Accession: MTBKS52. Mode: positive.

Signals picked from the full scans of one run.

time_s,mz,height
851,650.663,1.1e1
851,605.588,8.6e0
852,466.433,2.4e1
852,113.016,2.5e1
852,575.411,2.0e1
852,113.962,1.9e1
852,602.557,1.2e1
852,566.554,1.1e1
853,157.080,2.2e1
853,137.963,1.7e1
853,453.776,9.1e0
853,384.186,3.0e1
853,245.880,2.0e1
853,548.508,1.7e1
853,632.607,1.6e1
853,578.181,1.1e1
854,154.963,2.2e1
854,101.506,1.7e1
854,443.323,1.5e1
854,512.506,9.1e0
854,586.541,8.1e0
854,592.576,1.9e1
854,490.446,1.4e1
854,526.518,1.0e1
854,312.262,1.0e1
854,143.071,1.0e1
854,449.252,8.1e0
855,158.960,1.9e1
855,484.481,1.3e1
856,711.460,5.9e1
856,186.976,3.8e1
856,355.276,2.0e1
856,270.591,1.3e1
856,113.013,3.7e1
856,335.252,1.4e1
856,356.285,9.1e0
857,609.186,8.1e0
857,492.454,2.2e1
857,550.404,1.9e1
857,508.473,1.7e1
857,672.408,1.6e1
857,183.963,1.4e1
857,655.395,1.2e1
858,617.414,6.0e1
858,600.409,5.7e1
858,448.249,5.5e1
858,356.285,9.1e0
858,616.398,6.1e1
858,615.396,4.1e1
858,510.503,1.6e1
858,464.416,1.5e1
858,588.541,1.2e1
858,337.259,1.1e1
858,382.249,9.1e0
859,599.400,6.2e1
859,223.988,4.8e1
859,271.093,2.2e1
859,241.885,2.2e1
859,573.389,2.1e1
860,483.259,2.5e1
860,244.882,1.2e1
860,144.978,1.7e1
860,540.540,1.6e1
860,619.419,1.6e1
860,574.531,1.3e1
860,663.462,1.2e1
860,512.506,1.2e1
860,114.068,8.1e0
861,578.192,2.2e1
861,618.429,2.0e1
861,549.409,2.0e1
861,672.422,1.8e1
861,542.188,1.4e1
861,101.508,1.3e1
861,551.535,8.1e0
861,609.617,8.1e0
861,506.257,5.3e1
861,157.081,2.2e1
861,476.403,1.0e1
861,101.005,1.0e1
862,142.989,2.7e1
862,527.231,1.9e1
862,552.526,1.7e1
862,518.476,1.6e1
862,355.282,2.1e1
862,482.460,1.9e1
862,632.619,1.6e1
862,616.575,1.4e1
863,478.433,2.6e1
863,580.576,2.0e1
863,590.552,1.9e1
863,641.119,1.4e1
863,549.509,9.1e0
863,241.879,2.8e1
863,271.090,2.7e1
863,562.532,2.1e1
863,588.527,1.4e1
864,137.962,1.5e1
864,270.097,5.3e1
864,608.600,2.1e1
864,443.328,2.0e1
864,452.416,1.6e1
864,114.013,1.0e1
865,312.263,2.0e1
865,507.258,1.9e1
865,622.626,1.9e1
865,548.507,1.6e1
865,290.609,2.0e1
866,112.517,3.1e1
866,480.451,2.8e1
866,115.964,2.6e1
866,540.412,1.4e1
866,605.574,9.0e0
866,112.514,3.6e1
866,644.603,1.8e1
866,965.538,1.4e1
866,183.959,1.0e1
867,270.091,6.3e1
867,547.500,1.0e1
867,707.496,9.1e0
867,690.673,8.1e0
867,467.267,1.7e1
867,312.252,1.7e1
867,158.973,1.5e1
867,593.599,1.0e1
868,466.432,2.7e1
868,578.566,2.1e1
868,154.966,1.3e1
868,559.498,8.1e0
868,578.184,2.3e1
868,110.016,2.1e1
868,487.354,1.5e1
868,672.634,1.2e1
869,564.530,2.6e1
869,355.278,2.2e1
869,536.499,1.9e1
869,488.404,8.1e0
869,508.487,2.7e1
869,566.557,2.5e1
869,522.496,2.2e1
869,602.556,1.6e1
869,685.120,1.4e1
869,605.584,1.3e1
869,501.329,9.7e0
870,245.878,2.5e1
870,593.579,1.2e1
870,527.220,2.7e1
870,494.460,2.4e1
870,580.557,2.4e1
870,576.539,1.9e1
870,478.430,1.9e1
870,554.537,1.8e1
870,114.013,1.6e1
870,558.488,8.5e0
871,506.255,5.8e1
871,520.474,2.3e1
871,578.194,2.2e1
871,560.515,1.9e1
871,302.966,1.4e1
871,624.195,8.1e0
871,140.993,4.8e1
871,482.465,2.2e1
871,157.079,2.2e1
871,454.435,2.0e1
871,476.425,1.5e1
871,453.779,1.0e1
872,541.184,4.8e1
872,111.520,4.4e1
872,483.267,2.5e1
872,101.072,2.4e1
872,618.588,1.8e1
872,608.612,1.7e1
872,271.092,2.7e1
872,564.545,2.6e1
872,506.465,2.6e1
872,290.603,1.7e1
872,490.443,1.6e1
872,137.964,1.5e1
872,100.957,1.2e1
872,630.597,1.1e1
873,504.444,2.2e1
873,594.605,2.0e1
873,367.177,1.1e1
873,540.189,2.8e1
873,588.527,1.6e1
874,141.985,3.8e1
874,527.231,3.2e1
874,566.565,2.7e1
874,508.480,2.7e1
874,763.458,2.4e1
874,562.520,2.2e1
874,588.547,1.6e1
874,607.586,1.1e1
874,270.095,5.8e1
874,113.011,2.8e1
874,538.518,2.5e1
874,634.615,2.2e1
874,291.605,1.5e1
874,487.376,1.4e1
874,658.607,1.0e1
